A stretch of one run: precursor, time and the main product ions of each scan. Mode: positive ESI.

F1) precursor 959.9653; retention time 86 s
ion 92.031: 11
ion 232.923: 12
ion 247.939: 13
ion 290.954: 12
ion 294.944: 13
ion 355.906: 13
ion 386.844: 14
ion 400.832: 12
ion 402.946: 11
ion 456.679: 11
ion 495.160: 11
ion 549.682: 25
ion 576.630: 13
ion 602.935: 12
ion 649.823: 20
ion 655.759: 14
ion 688.332: 16
ion 692.769: 11
ion 693.935: 11
ion 713.945: 11
ion 748.295: 13
ion 794.473: 17
ion 827.015: 13
ion 839.517: 15
ion 902.084: 12
ion 957.647: 12
ion 957.996: 100
ion 959.958: 29

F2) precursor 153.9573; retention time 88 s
ion 74.976: 12
ion 78.997: 14
ion 83.058: 11
ion 85.987: 13
ion 90.949: 100
ion 93.034: 29
ion 95.010: 6
ion 97.007: 56
ion 101.949: 11
ion 104.964: 8
ion 107.051: 14
ion 107.953: 10
ion 108.964: 11
ion 109.079: 15
ion 111.909: 9
ion 112.910: 7
ion 113.966: 17
ion 114.951: 14
ion 117.945: 12
ion 121.970: 13
ion 125.007: 6
ion 130.963: 10
ion 131.976: 19
ion 137.962: 10
ion 147.000: 17
ion 148.036: 16
ion 149.960: 11
ion 150.965: 16

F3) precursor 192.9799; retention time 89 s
ion 74.953: 25
ion 84.963: 32
ion 88.970: 28
ion 90.949: 82
ion 91.027: 16
ion 94.042: 16
ion 96.079: 18
ion 100.942: 24
ion 100.970: 29
ion 100.993: 25
ion 102.951: 19
ion 108.959: 34
ion 118.947: 18
ion 120.953: 27
ion 120.989: 30
ion 126.981: 23
ion 134.974: 56
ion 135.043: 28
ion 136.957: 57
ion 138.990: 17
ion 140.977: 18
ion 144.960: 39
ion 145.958: 18
ion 147.987: 18
ion 148.986: 40
ion 164.988: 100
ion 181.955: 17
ion 192.981: 49

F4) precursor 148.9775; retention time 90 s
ion 80.988: 15
ion 84.960: 100
ion 85.943: 10
ion 88.952: 10
ion 89.941: 10
ion 90.904: 12
ion 90.990: 12
ion 97.008: 41
ion 99.007: 26
ion 102.971: 14
ion 104.018: 16
ion 104.965: 10
ion 105.890: 13
ion 105.952: 16
ion 106.062: 10
ion 107.058: 11
ion 107.953: 14
ion 108.917: 24
ion 122.019: 26
ion 125.946: 14
ion 125.966: 19
ion 126.926: 14
ion 126.998: 39
ion 130.957: 15
ion 131.002: 14
ion 131.939: 20
ion 136.957: 11
ion 140.033: 15

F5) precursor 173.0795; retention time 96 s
ion 84.961: 100
ion 88.011: 9
ion 88.024: 10
ion 88.990: 8
ion 90.906: 23
ion 90.949: 18
ion 92.899: 9
ion 95.083: 9
ion 99.043: 9
ion 102.971: 47
ion 103.955: 19
ion 107.950: 9
ion 108.916: 25
ion 108.964: 9
ion 108.988: 8
ion 110.913: 9
ion 115.055: 11
ion 117.931: 11
ion 118.920: 12
ion 125.973: 9
ion 127.001: 20
ion 130.066: 9
ion 131.971: 9
ion 132.005: 26
ion 132.960: 9
ion 133.956: 10
ion 149.943: 14
ion 167.949: 9

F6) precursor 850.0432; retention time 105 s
ion 95.012: 9
ion 184.969: 5
ion 185.952: 5
ion 234.964: 8
ion 236.962: 4
ion 245.936: 10
ion 246.919: 5
ion 248.913: 11
ion 250.911: 5
ion 254.966: 6
ion 257.942: 4
ion 277.004: 4
ion 299.927: 5
ion 319.939: 4
ion 320.924: 7
ion 337.945: 6
ion 348.965: 5
ion 359.937: 4
ion 494.973: 4
ion 563.961: 6
ion 655.972: 6
ion 661.664: 4
ion 675.975: 15
ion 693.979: 6
ion 780.491: 4
ion 808.005: 100
ion 808.997: 17
ion 850.042: 16

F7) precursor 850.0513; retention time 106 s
ion 155.979: 4
ion 221.954: 3
ion 243.938: 5
ion 244.921: 5
ion 245.940: 17
ion 246.919: 9
ion 250.943: 4
ion 266.928: 4
ion 303.949: 3
ion 317.937: 5
ion 319.934: 4
ion 339.938: 4
ion 359.949: 4
ion 431.962: 5
ion 441.995: 4
ion 450.777: 4
ion 451.952: 5
ion 543.950: 8
ion 554.000: 3
ion 562.160: 5
ion 563.963: 9
ion 583.972: 3
ion 655.977: 6
ion 675.978: 13
ion 807.914: 4
ion 808.002: 100
ion 808.989: 16
ion 850.047: 8

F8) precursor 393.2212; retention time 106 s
ion 77.039: 23
ion 90.947: 35
ion 134.988: 21
ion 136.004: 22
ion 138.992: 34
ion 142.986: 42
ion 146.977: 35
ion 149.025: 23
ion 151.973: 17
ion 159.015: 24
ion 164.995: 23
ion 168.981: 17
ion 169.034: 27
ion 171.052: 22
ion 253.089: 19
ion 255.069: 23
ion 255.094: 19
ion 283.097: 20
ion 299.139: 22
ion 305.115: 19
ion 307.137: 26
ion 311.167: 21
ion 325.144: 28
ion 327.164: 69
ion 329.176: 76
ion 347.190: 100
ion 365.199: 31
ion 370.211: 19

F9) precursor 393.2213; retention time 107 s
ion 88.934: 20
ion 88.968: 24
ion 90.948: 29
ion 97.972: 19
ion 100.974: 24
ion 116.963: 25
ion 126.985: 19
ion 144.993: 32
ion 149.028: 32
ion 151.026: 25
ion 155.015: 27
ion 165.002: 60
ion 168.997: 23
ion 179.015: 27
ion 190.928: 21
ion 195.046: 19
ion 203.023: 20
ion 204.871: 22
ion 215.032: 26
ion 277.854: 20
ion 309.155: 35
ion 311.182: 26
ion 325.150: 64
ion 327.169: 66
ion 329.181: 67
ion 347.192: 100
ion 352.205: 19
ion 370.203: 28

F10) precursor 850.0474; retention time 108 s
ion 151.007: 10
ion 161.031: 4
ion 172.001: 6
ion 176.992: 6
ion 185.951: 5
ion 193.930: 4
ion 230.929: 9
ion 233.981: 5
ion 235.972: 5
ion 243.943: 5
ion 245.936: 16
ion 248.915: 9
ion 266.927: 5
ion 299.928: 12
ion 319.928: 7
ion 320.915: 9
ion 359.942: 8
ion 471.969: 5
ion 501.014: 4
ion 523.955: 6
ion 543.967: 8
ion 563.964: 4
ion 655.975: 8
ion 675.989: 17
ion 807.999: 100
ion 809.003: 17
ion 810.007: 4
ion 850.035: 5

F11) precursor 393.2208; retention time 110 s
ion 100.946: 18
ion 100.968: 16
ion 116.983: 18
ion 127.993: 18
ion 130.982: 26
ion 134.985: 19
ion 138.986: 30
ion 142.953: 24
ion 148.991: 20
ion 149.026: 29
ion 150.989: 22
ion 155.018: 27
ion 164.998: 20
ion 180.993: 16
ion 197.069: 18
ion 213.037: 20
ion 226.892: 25
ion 237.057: 16
ion 307.137: 27
ion 309.148: 27
ion 311.167: 23
ion 325.151: 33
ion 326.149: 19
ion 327.163: 72
ion 329.179: 60
ion 331.196: 16
ion 347.192: 100
ion 348.190: 22

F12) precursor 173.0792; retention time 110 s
ion 78.997: 9
ion 84.960: 100
ion 85.947: 15
ion 86.942: 9
ion 88.024: 9
ion 90.905: 51
ion 100.996: 11
ion 102.950: 11
ion 102.970: 51
ion 107.949: 8
ion 108.915: 11
ion 108.958: 18
ion 113.941: 14
ion 118.924: 8
ion 120.981: 9
ion 122.010: 9
ion 126.996: 8
ion 128.071: 10
ion 129.939: 9
ion 131.932: 19
ion 132.954: 20
ion 135.949: 8
ion 140.030: 11
ion 140.952: 10
ion 144.076: 11
ion 148.975: 10
ion 150.968: 16
ion 151.936: 19

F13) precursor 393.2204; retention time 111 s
ion 88.969: 50
ion 110.961: 17
ion 116.962: 25
ion 117.847: 21
ion 130.982: 20
ion 131.981: 29
ion 134.974: 19
ion 136.965: 17
ion 144.994: 21
ion 148.989: 35
ion 149.021: 51
ion 150.985: 22
ion 153.039: 20
ion 160.988: 32
ion 164.994: 19
ion 174.992: 24
ion 195.013: 21
ion 216.054: 21
ion 255.073: 20
ion 325.144: 22
ion 327.165: 29
ion 329.181: 71
ion 330.179: 30
ion 347.191: 100
ion 348.193: 22
ion 353.178: 21
ion 367.810: 19
ion 370.208: 28

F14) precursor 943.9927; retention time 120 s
ion 81.036: 7
ion 142.969: 10
ion 183.106: 8
ion 254.886: 9
ion 270.011: 9
ion 329.927: 9
ion 358.846: 10
ion 432.889: 11
ion 453.945: 10
ion 464.736: 9
ion 521.757: 9
ion 531.672: 9
ion 573.113: 12
ion 616.149: 11
ion 620.380: 15
ion 673.814: 9
ion 677.962: 10
ion 700.639: 10
ion 704.491: 8
ion 713.583: 11
ion 743.801: 9
ion 757.235: 11
ion 782.628: 15
ion 791.970: 7
ion 834.640: 8
ion 922.005: 12
ion 923.029: 13
ion 943.988: 100

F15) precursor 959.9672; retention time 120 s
ion 95.012: 18
ion 106.965: 12
ion 113.113: 10
ion 145.007: 11
ion 186.965: 11
ion 245.943: 20
ion 247.929: 30
ion 252.943: 12
ion 286.809: 10
ion 308.147: 11
ion 357.915: 15
ion 370.978: 11
ion 417.946: 13
ion 420.914: 11
ion 451.960: 15
ion 478.867: 11
ion 543.671: 12
ion 545.972: 12
ion 570.430: 13
ion 582.155: 12
ion 582.943: 11
ion 601.723: 10
ion 691.959: 19
ion 713.964: 16
ion 728.707: 10
ion 817.672: 10
ion 825.974: 24
ion 957.994: 100

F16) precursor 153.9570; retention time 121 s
ion 78.999: 22
ion 79.041: 4
ion 89.943: 27
ion 90.949: 100
ion 105.044: 10
ion 107.950: 21
ion 111.048: 11
ion 118.936: 7
ion 120.963: 10
ion 123.948: 11
ion 125.008: 23
ion 125.960: 14
ion 126.977: 11
ion 126.996: 8
ion 130.960: 8
ion 131.987: 11
ion 134.931: 15
ion 134.957: 4
ion 147.003: 13
ion 149.016: 10
ion 153.956: 7

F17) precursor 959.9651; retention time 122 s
ion 193.002: 9
ion 234.988: 12
ion 297.961: 10
ion 331.953: 9
ion 335.095: 12
ion 335.403: 9
ion 345.952: 9
ion 355.913: 12
ion 391.744: 10
ion 431.930: 9
ion 554.510: 13
ion 601.945: 11
ion 604.677: 10
ion 605.181: 9
ion 626.104: 8
ion 635.094: 9
ion 638.107: 10
ion 676.376: 12
ion 691.949: 9
ion 711.974: 10
ion 816.517: 11
ion 825.921: 12
ion 825.975: 28
ion 828.471: 9
ion 890.462: 10
ion 922.003: 12
ion 957.985: 100
ion 959.960: 12

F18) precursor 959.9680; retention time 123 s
ion 166.025: 12
ion 181.990: 13
ion 189.931: 12
ion 200.981: 10
ion 217.034: 10
ion 236.958: 12
ion 247.936: 15
ion 256.973: 10
ion 270.938: 13
ion 296.981: 11
ion 319.940: 12
ion 320.948: 14
ion 322.945: 11
ion 339.937: 10
ion 353.927: 12
ion 404.878: 10
ion 435.987: 10
ion 442.800: 11
ion 473.436: 10
ion 532.588: 11
ion 601.944: 11
ion 608.001: 12
ion 677.986: 14
ion 713.955: 29
ion 731.495: 10
ion 851.194: 12
ion 957.991: 100
ion 959.982: 43

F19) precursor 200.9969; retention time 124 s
ion 74.954: 14
ion 84.957: 15
ion 89.939: 17
ion 90.948: 100
ion 91.980: 16
ion 97.970: 21
ion 107.952: 42
ion 113.963: 32
ion 114.971: 36
ion 115.961: 16
ion 115.982: 16
ion 121.094: 25
ion 126.971: 16
ion 130.079: 15
ion 130.967: 15
ion 131.974: 16
ion 132.972: 28
ion 133.965: 15
ion 144.967: 16
ion 145.067: 16
ion 145.955: 17
ion 148.985: 16
ion 153.959: 14
ion 158.973: 18
ion 159.950: 17
ion 177.954: 17
ion 177.983: 18
ion 186.036: 18

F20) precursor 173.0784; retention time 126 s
ion 84.961: 100
ion 85.945: 7
ion 90.905: 42
ion 91.905: 5
ion 102.971: 34
ion 108.961: 15
ion 111.969: 4
ion 113.962: 8
ion 118.944: 5
ion 120.986: 9
ion 122.022: 10
ion 123.077: 6
ion 126.927: 5
ion 128.950: 15
ion 131.071: 5
ion 132.956: 7
ion 137.059: 6
ion 139.080: 5
ion 140.956: 12
ion 144.935: 11
ion 149.941: 10
ion 150.967: 5
ion 159.071: 9
ion 168.976: 5

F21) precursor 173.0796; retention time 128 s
ion 84.081: 13
ion 84.961: 100
ion 85.948: 7
ion 90.903: 25
ion 95.090: 12
ion 97.009: 9
ion 99.004: 17
ion 100.992: 9
ion 102.950: 21
ion 102.972: 43
ion 103.958: 8
ion 106.980: 8
ion 107.947: 11
ion 108.919: 15
ion 108.965: 12
ion 110.909: 8
ion 122.022: 10
ion 125.989: 8
ion 126.933: 11
ion 133.963: 9
ion 140.952: 9
ion 143.998: 10
ion 147.024: 9
ion 149.941: 6
ion 149.991: 11
ion 150.956: 13
ion 154.922: 9
ion 173.082: 24

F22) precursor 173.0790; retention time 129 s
ion 84.961: 100
ion 85.062: 9
ion 85.937: 5
ion 85.948: 8
ion 90.903: 23
ion 92.901: 10
ion 93.065: 7
ion 98.095: 6
ion 102.949: 6
ion 108.959: 5
ion 109.102: 7
ion 109.984: 10
ion 110.912: 10
ion 113.956: 5
ion 118.911: 12
ion 121.960: 7
ion 122.018: 8
ion 125.988: 6
ion 130.964: 8
ion 133.952: 8
ion 135.949: 8
ion 140.953: 9
ion 149.935: 8
ion 150.968: 7
ion 154.967: 6
ion 165.001: 7
ion 167.953: 5
ion 173.081: 14

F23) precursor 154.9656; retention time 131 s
ion 78.999: 28
ion 88.969: 15
ion 90.950: 100
ion 91.946: 7
ion 92.948: 18
ion 96.938: 7
ion 105.002: 18
ion 107.954: 11
ion 108.962: 39
ion 113.056: 10
ion 125.028: 15
ion 125.964: 15
ion 136.952: 11
ion 141.949: 9
ion 150.969: 12

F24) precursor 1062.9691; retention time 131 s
ion 134.990: 20
ion 164.982: 32
ion 175.987: 19
ion 185.952: 20
ion 259.936: 16
ion 297.968: 19
ion 299.927: 22
ion 321.933: 45
ion 337.945: 18
ion 339.881: 18
ion 341.944: 23
ion 431.963: 18
ion 433.948: 19
ion 451.957: 29
ion 543.955: 28
ion 565.971: 20
ion 566.952: 20
ion 657.965: 23
ion 677.975: 90
ion 789.988: 100
ion 902.005: 34
ion 977.956: 20
ion 995.952: 82
ion 996.959: 23
ion 1021.940: 38
ion 1039.946: 75
ion 1040.964: 29
ion 1041.951: 22

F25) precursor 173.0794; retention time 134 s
ion 84.960: 100
ion 85.964: 6
ion 86.965: 7
ion 90.905: 30
ion 90.947: 9
ion 92.903: 9
ion 95.089: 9
ion 97.016: 8
ion 98.943: 6
ion 102.971: 20
ion 103.959: 8
ion 105.070: 11
ion 106.982: 8
ion 111.955: 7
ion 112.102: 7
ion 112.968: 8
ion 113.965: 7
ion 114.975: 6
ion 117.068: 9
ion 126.997: 10
ion 131.935: 8
ion 138.998: 10
ion 140.956: 6
ion 148.975: 8
ion 150.000: 8
ion 150.966: 8
ion 167.955: 8
ion 173.083: 6

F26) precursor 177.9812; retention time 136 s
ion 80.068: 11
ion 88.015: 9
ion 89.940: 9
ion 90.906: 7
ion 90.949: 14
ion 91.056: 100
ion 92.057: 23
ion 95.051: 8
ion 96.945: 7
ion 102.974: 10
ion 108.962: 11
ion 108.987: 9
ion 113.966: 10
ion 119.050: 45
ion 120.055: 11
ion 120.950: 9
ion 121.088: 10
ion 125.021: 10
ion 126.969: 9
ion 131.977: 13
ion 134.983: 7
ion 136.954: 7
ion 139.969: 12
ion 142.003: 9
ion 145.942: 9
ion 148.992: 7
ion 149.021: 7
ion 153.956: 8

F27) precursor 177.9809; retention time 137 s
ion 89.941: 6
ion 90.949: 22
ion 91.054: 100
ion 92.060: 9
ion 100.944: 7
ion 107.001: 8
ion 108.951: 6
ion 114.948: 8
ion 114.973: 8
ion 117.947: 8
ion 118.927: 9
ion 119.050: 30
ion 121.064: 10
ion 122.017: 13
ion 124.942: 8
ion 125.971: 11
ion 128.949: 8
ion 131.974: 10
ion 132.997: 12
ion 141.937: 9
ion 148.945: 7
ion 149.000: 9
ion 149.022: 8
ion 149.072: 11
ion 151.072: 10
ion 159.082: 13
ion 168.980: 8
ion 170.917: 9

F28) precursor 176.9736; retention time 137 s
ion 84.961: 7
ion 86.977: 8
ion 90.949: 32
ion 91.056: 100
ion 93.963: 13
ion 99.004: 13
ion 105.044: 9
ion 105.068: 9
ion 113.965: 14
ion 114.984: 10
ion 116.972: 7
ion 119.050: 35
ion 122.020: 7
ion 125.018: 9
ion 125.964: 6
ion 130.979: 9
ion 131.005: 7
ion 131.950: 12
ion 132.053: 9
ion 135.945: 23
ion 137.985: 12
ion 142.001: 9
ion 147.960: 9
ion 148.070: 8
ion 153.954: 9
ion 154.949: 7
ion 158.964: 9
ion 167.026: 9

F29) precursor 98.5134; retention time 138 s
ion 74.952: 5
ion 74.997: 6
ion 82.945: 7
ion 87.005: 70
ion 87.080: 9
ion 88.005: 16
ion 90.948: 100
ion 91.948: 11
ion 94.008: 7
ion 96.010: 96
ion 97.011: 22

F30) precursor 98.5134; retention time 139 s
ion 78.000: 8
ion 86.003: 3
ion 87.006: 100
ion 88.005: 4
ion 88.947: 6
ion 89.943: 2
ion 90.949: 57
ion 94.010: 8
ion 96.011: 95

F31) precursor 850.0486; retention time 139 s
ion 103.990: 3
ion 162.969: 3
ion 182.971: 6
ion 183.953: 4
ion 234.963: 6
ion 236.964: 5
ion 245.937: 24
ion 246.928: 4
ion 248.917: 5
ion 254.979: 3
ion 267.904: 3
ion 299.927: 7
ion 319.938: 15
ion 327.774: 3
ion 359.939: 5
ion 411.949: 8
ion 431.949: 3
ion 451.945: 3
ion 456.725: 3
ion 519.191: 4
ion 543.958: 7
ion 552.007: 4
ion 563.975: 3
ion 655.977: 10
ion 675.984: 15
ion 693.983: 4
ion 808.002: 100
ion 809.006: 10

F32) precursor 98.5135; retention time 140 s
ion 74.952: 2
ion 75.955: 2
ion 78.001: 3
ion 80.972: 3
ion 84.950: 2
ion 87.005: 100
ion 88.951: 7
ion 89.934: 3
ion 90.949: 29
ion 91.951: 2
ion 92.945: 2
ion 95.014: 5
ion 96.011: 75
ion 97.011: 4

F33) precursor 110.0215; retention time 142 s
ion 77.999: 5
ion 81.073: 1
ion 86.008: 7
ion 87.006: 100
ion 88.003: 1
ion 88.024: 2
ion 90.949: 12
ion 94.011: 1
ion 95.012: 2
ion 96.011: 81
ion 97.012: 1
ion 97.952: 1
ion 99.950: 12
ion 100.949: 2
ion 104.018: 1
ion 105.017: 13
ion 106.017: 6
ion 107.015: 2

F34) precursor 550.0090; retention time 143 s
ion 74.937: 25
ion 74.982: 12
ion 90.020: 10
ion 90.950: 36
ion 95.011: 10
ion 108.959: 20
ion 115.962: 68
ion 131.976: 24
ion 133.973: 100
ion 134.968: 15
ion 151.942: 10
ion 151.984: 12
ion 153.956: 12
ion 166.035: 11
ion 201.018: 9
ion 234.962: 20
ion 245.938: 34
ion 246.931: 10
ion 247.931: 37
ion 249.925: 12
ion 266.925: 10
ion 320.926: 15
ion 337.964: 11
ion 342.927: 15
ion 431.953: 12
ion 453.945: 12
ion 540.027: 14
ion 543.957: 13

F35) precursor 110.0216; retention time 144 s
ion 78.001: 8
ion 86.007: 4
ion 87.006: 80
ion 88.006: 1
ion 90.949: 10
ion 91.954: 1
ion 93.009: 1
ion 95.012: 4
ion 95.945: 1
ion 96.011: 100
ion 97.011: 4
ion 99.948: 9
ion 100.945: 2
ion 102.956: 1
ion 105.015: 7
ion 106.964: 1

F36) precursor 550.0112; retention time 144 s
ion 74.934: 22
ion 90.948: 37
ion 91.058: 12
ion 95.012: 31
ion 113.963: 27
ion 115.962: 71
ion 117.961: 25
ion 133.971: 67
ion 151.981: 28
ion 155.005: 12
ion 166.024: 12
ion 197.146: 11
ion 202.960: 19
ion 205.002: 14
ion 208.935: 13
ion 245.949: 16
ion 246.920: 22
ion 247.932: 100
ion 248.912: 16
ion 250.912: 14
ion 259.937: 13
ion 265.944: 19
ion 268.923: 14
ion 284.851: 13
ion 299.944: 12
ion 391.950: 12
ion 401.964: 13
ion 536.979: 14

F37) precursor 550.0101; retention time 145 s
ion 74.934: 46
ion 84.046: 12
ion 90.015: 8
ion 90.950: 35
ion 108.959: 10
ion 113.966: 11
ion 115.962: 59
ion 125.990: 10
ion 129.986: 9
ion 133.972: 100
ion 135.974: 10
ion 151.982: 26
ion 154.999: 12
ion 202.027: 9
ion 202.964: 11
ion 233.978: 9
ion 241.910: 10
ion 245.938: 10
ion 246.919: 16
ion 247.931: 39
ion 250.906: 15
ion 259.961: 10
ion 299.933: 8
ion 321.932: 11
ion 342.915: 9
ion 389.946: 9
ion 482.744: 9
ion 526.990: 17

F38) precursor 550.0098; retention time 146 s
ion 74.934: 21
ion 90.948: 28
ion 92.947: 15
ion 95.007: 16
ion 100.947: 15
ion 108.960: 21
ion 115.962: 100
ion 133.973: 92
ion 151.982: 33
ion 184.953: 20
ion 185.951: 14
ion 212.917: 12
ion 229.925: 11
ion 233.979: 14
ion 245.937: 34
ion 246.923: 31
ion 247.930: 53
ion 248.921: 11
ion 250.913: 15
ion 254.972: 11
ion 256.962: 16
ion 265.952: 21
ion 319.936: 16
ion 321.929: 40
ion 409.989: 11
ion 411.950: 12
ion 470.988: 12
ion 526.998: 22

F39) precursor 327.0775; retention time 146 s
ion 108.068: 22
ion 125.033: 7
ion 131.971: 7
ion 134.049: 83
ion 135.053: 13
ion 145.071: 6
ion 149.072: 8
ion 149.098: 6
ion 158.074: 8
ion 162.879: 6
ion 175.075: 28
ion 176.077: 6
ion 178.874: 10
ion 178.894: 14
ion 180.888: 14
ion 190.872: 10
ion 197.889: 8
ion 198.899: 9
ion 200.073: 8
ion 208.883: 10
ion 215.903: 6
ion 224.902: 12
ion 226.894: 38
ion 246.862: 7
ion 247.121: 100
ion 264.877: 5
ion 311.313: 5
ion 327.077: 9

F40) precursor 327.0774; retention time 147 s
ion 74.957: 5
ion 81.045: 7
ion 90.050: 5
ion 93.052: 5
ion 106.054: 27
ion 108.070: 15
ion 113.073: 6
ion 131.061: 11
ion 134.048: 100
ion 135.053: 8
ion 147.079: 8
ion 149.074: 7
ion 159.055: 7
ion 175.077: 44
ion 190.873: 17
ion 197.893: 7
ion 198.900: 14
ion 200.069: 10
ion 208.884: 13
ion 213.884: 6
ion 214.894: 6
ion 215.903: 9
ion 226.893: 23
ion 231.096: 9
ion 244.906: 5
ion 247.120: 82
ion 248.128: 11
ion 254.893: 6

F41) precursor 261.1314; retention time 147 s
ion 79.054: 11
ion 100.970: 10
ion 102.949: 12
ion 105.069: 9
ion 116.065: 11
ion 122.032: 12
ion 141.024: 8
ion 142.963: 10
ion 147.048: 10
ion 149.137: 8
ion 159.081: 11
ion 164.985: 10
ion 165.955: 10
ion 170.977: 8
ion 173.060: 10
ion 174.032: 13
ion 175.044: 9
ion 175.077: 10
ion 184.957: 8
ion 191.008: 13
ion 193.007: 9
ion 196.900: 11
ion 197.893: 13
ion 200.167: 8
ion 208.886: 8
ion 218.982: 11
ion 236.879: 11
ion 261.134: 100

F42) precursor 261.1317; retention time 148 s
ion 123.117: 10
ion 125.112: 11
ion 129.972: 9
ion 131.003: 10
ion 131.086: 11
ion 132.958: 12
ion 135.054: 9
ion 136.984: 10
ion 138.102: 8
ion 141.069: 7
ion 145.993: 12
ion 146.977: 8
ion 149.100: 8
ion 161.001: 8
ion 172.986: 7
ion 173.005: 10
ion 184.966: 7
ion 192.054: 9
ion 192.915: 10
ion 199.076: 9
ion 215.036: 7
ion 218.959: 7
ion 225.069: 13
ion 231.064: 10
ion 239.042: 9
ion 247.927: 11
ion 259.075: 10
ion 261.132: 100

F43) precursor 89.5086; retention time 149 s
ion 78.000: 18
ion 85.003: 25
ion 86.010: 4
ion 87.006: 100
ion 87.031: 5
ion 88.008: 12

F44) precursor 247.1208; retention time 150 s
ion 81.048: 12
ion 81.072: 10
ion 85.036: 11
ion 89.073: 9
ion 90.948: 16
ion 91.957: 13
ion 97.065: 9
ion 103.058: 9
ion 108.068: 30
ion 119.090: 25
ion 121.062: 9
ion 130.057: 10
ion 131.063: 31
ion 134.045: 15
ion 136.944: 13
ion 138.898: 9
ion 140.963: 12
ion 146.073: 11
ion 150.978: 11
ion 163.003: 12
ion 166.985: 11
ion 168.023: 11
ion 168.938: 9
ion 172.957: 10
ion 175.074: 49
ion 178.950: 10
ion 192.916: 10
ion 247.120: 100

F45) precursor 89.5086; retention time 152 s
ion 75.998: 3
ion 86.009: 4
ion 86.025: 4
ion 87.005: 100
ion 88.007: 4

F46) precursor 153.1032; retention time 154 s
ion 90.903: 49
ion 90.948: 34
ion 92.898: 26
ion 93.904: 23
ion 97.971: 26
ion 99.949: 25
ion 106.961: 46
ion 106.979: 38
ion 108.959: 100
ion 109.077: 25
ion 110.058: 43
ion 115.947: 25
ion 116.968: 30
ion 118.039: 40
ion 120.953: 24
ion 125.058: 29
ion 126.095: 41
ion 131.976: 92
ion 133.928: 31
ion 135.105: 38
ion 147.002: 28
ion 148.980: 40
ion 150.065: 29

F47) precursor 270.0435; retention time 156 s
ion 84.961: 30
ion 88.967: 16
ion 90.948: 67
ion 91.057: 44
ion 92.051: 34
ion 100.969: 22
ion 108.049: 25
ion 108.916: 14
ion 114.039: 24
ion 128.966: 17
ion 130.946: 18
ion 133.015: 16
ion 138.959: 14
ion 138.983: 25
ion 140.115: 15
ion 144.982: 14
ion 152.966: 14
ion 154.983: 24
ion 168.001: 16
ion 180.992: 21
ion 184.990: 26
ion 191.001: 19
ion 196.061: 14
ion 202.974: 15
ion 202.996: 20
ion 205.017: 29
ion 229.015: 34
ion 247.028: 100

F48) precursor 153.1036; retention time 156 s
ion 82.957: 38
ion 83.934: 40
ion 88.952: 45
ion 90.951: 63
ion 92.902: 33
ion 97.086: 60
ion 97.968: 37
ion 104.030: 55
ion 107.061: 58
ion 108.959: 37
ion 111.090: 47
ion 113.963: 49
ion 113.988: 29
ion 115.957: 34
ion 115.979: 31
ion 120.960: 59
ion 123.948: 69
ion 124.100: 40
ion 125.109: 73
ion 131.974: 38
ion 133.953: 100
ion 135.998: 37
ion 138.009: 55
ion 142.985: 55

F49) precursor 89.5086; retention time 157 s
ion 77.998: 6
ion 84.003: 9
ion 87.006: 100
ion 87.076: 6

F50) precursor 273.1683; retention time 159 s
ion 95.015: 7
ion 96.088: 10
ion 97.029: 7
ion 105.072: 7
ion 109.101: 13
ion 114.040: 13
ion 114.929: 6
ion 116.986: 6
ion 119.088: 6
ion 130.981: 7
ion 133.099: 8
ion 136.003: 9
ion 147.042: 7
ion 148.994: 12
ion 153.059: 8
ion 166.946: 16
ion 169.029: 7
ion 169.975: 7
ion 170.033: 7
ion 183.061: 7
ion 184.961: 14
ion 189.961: 9
ion 190.995: 10
ion 216.991: 6
ion 218.111: 9
ion 239.159: 7
ion 248.894: 6
ion 273.170: 100

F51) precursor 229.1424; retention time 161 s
ion 81.072: 40
ion 84.955: 16
ion 85.062: 16
ion 90.949: 52
ion 93.069: 13
ion 95.053: 13
ion 113.967: 22
ion 118.942: 30
ion 123.941: 14
ion 128.968: 17
ion 133.960: 13
ion 136.955: 20
ion 137.093: 17
ion 146.961: 19
ion 149.986: 12
ion 154.968: 14
ion 160.952: 13
ion 160.996: 13
ion 162.054: 12
ion 166.944: 24
ion 172.990: 14
ion 181.948: 17
ion 184.930: 15
ion 187.110: 19
ion 188.930: 13
ion 205.979: 17
ion 211.994: 13
ion 229.141: 100

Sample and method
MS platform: maXis
Run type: blank
Dataset: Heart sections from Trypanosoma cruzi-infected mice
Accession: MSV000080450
